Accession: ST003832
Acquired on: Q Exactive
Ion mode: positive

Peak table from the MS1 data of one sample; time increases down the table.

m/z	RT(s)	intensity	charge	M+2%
309.227	610	4.1e4	-	-
551.136	610	4.0e4	-	-
164.143	610	3.9e4	-	-
205.082	611	3.3e5	-	-
491.032	611	1.1e5	-	-
167.082	611	4.1e4	-	-
147.092	611	3.9e4	-	-
208.086	611	3.8e4	-	-
148.073	611	3.7e4	-	-
136.062	613	4.5e5	-	-
356.129	613	1.4e5	-	-
148.054	613	1.1e5	-	-
813.134	613	1.0e5	-	-
460.110	613	1.0e5	-	-
130.045	613	9.7e4	-	-
773.150	613	7.7e4	-	-
247.092	613	7.0e4	-	-
184.339	613	4.7e4	-	-
185.056	613	4.5e4	-	-
76.021	613	4.0e4	-	-
123.100	613	3.8e4	-	-
791.154	614	2.0e5	1	-
320.108	614	1.5e5	-	-
755.140	614	1.4e5	1	-
259.092	614	7.6e4	-	-
202.180	614	6.5e4	-	-
315.058	614	6.4e4	-	-
788.613	614	4.2e4	-	-
572.067	614	4.0e4	-	-
153.066	614	4.0e4	-	-
642.032	614	3.7e4	-	-
164.128	614	3.6e4	-	-
338.119	616	4.5e5	1	-
405.009	616	2.4e5	-	-
422.036	616	2.3e5	-	-
323.108	616	2.2e5	-	-
213.048	616	1.9e5	-	-
615.153	616	1.9e5	1	-
287.087	616	1.9e5	-	-
249.119	616	1.8e5	-	-
320.061	616	1.3e5	-	-
148.056	616	9.3e4	-	-
266.106	616	8.2e4	-	-
126.055	616	7.3e4	-	-
130.046	616	6.8e4	-	-
348.070	616	6.7e4	-	-
325.043	616	5.1e4	-	-
653.055	616	4.9e4	-	-
148.108	616	4.8e4	-	-
155.045	616	4.7e4	-	-
130.089	616	4.3e4	-	-
835.115	616	3.7e4	-	-
112.039	616	3.6e4	-	-
97.028	616	3.5e4	-	-
144.066	617	2.0e5	-	-
236.124	617	1.7e5	-	-
203.066	617	1.4e5	-	-
322.017	617	8.6e4	-	-
426.991	617	6.1e4	-	-
758.090	617	5.6e4	-	-
233.059	617	3.9e4	-	-
169.061	617	3.8e4	-	-
166.086	617	3.6e4	-	-
184.009	619	1.7e5	-	-
168.066	619	1.2e5	-	-
165.114	619	1.1e5	-	-
205.045	619	1.1e5	-	-
324.059	619	9.9e4	-	-
231.061	619	8.3e4	-	-
260.053	619	7.5e4	-	-
412.089	619	5.2e4	-	-
127.050	619	4.9e4	-	-
129.077	619	4.9e4	-	-
668.026	619	4.8e4	-	-
303.082	619	3.8e4	-	-
141.018	619	3.6e4	-	-
856.126	620	9.5e4	-	-
319.077	620	7.5e4	-	-
322.124	620	5.7e4	-	-
158.081	620	5.4e4	-	-
190.050	620	5.0e4	-	-
229.022	620	4.6e4	-	-
262.151	620	4.6e4	-	-
96.044	620	4.5e4	-	-
779.068	620	3.7e4	-	-
340.027	622	3.9e5	1	-
184.067	622	3.1e5	-	-
192.050	622	2.4e5	-	-
757.087	622	2.2e5	-	-
652.052	622	2.1e5	-	-
233.027	622	1.5e5	-	-
184.005	622	1.2e5	-	-
324.092	622	9.8e4	-	-
646.044	622	8.2e4	-	-
166.098	622	7.8e4	-	-
236.076	622	5.2e4	-	-
331.002	622	4.0e4	-	-
183.811	622	3.9e4	-	-
253.103	622	3.6e4	-	-
276.119	623	4.7e5	1	-
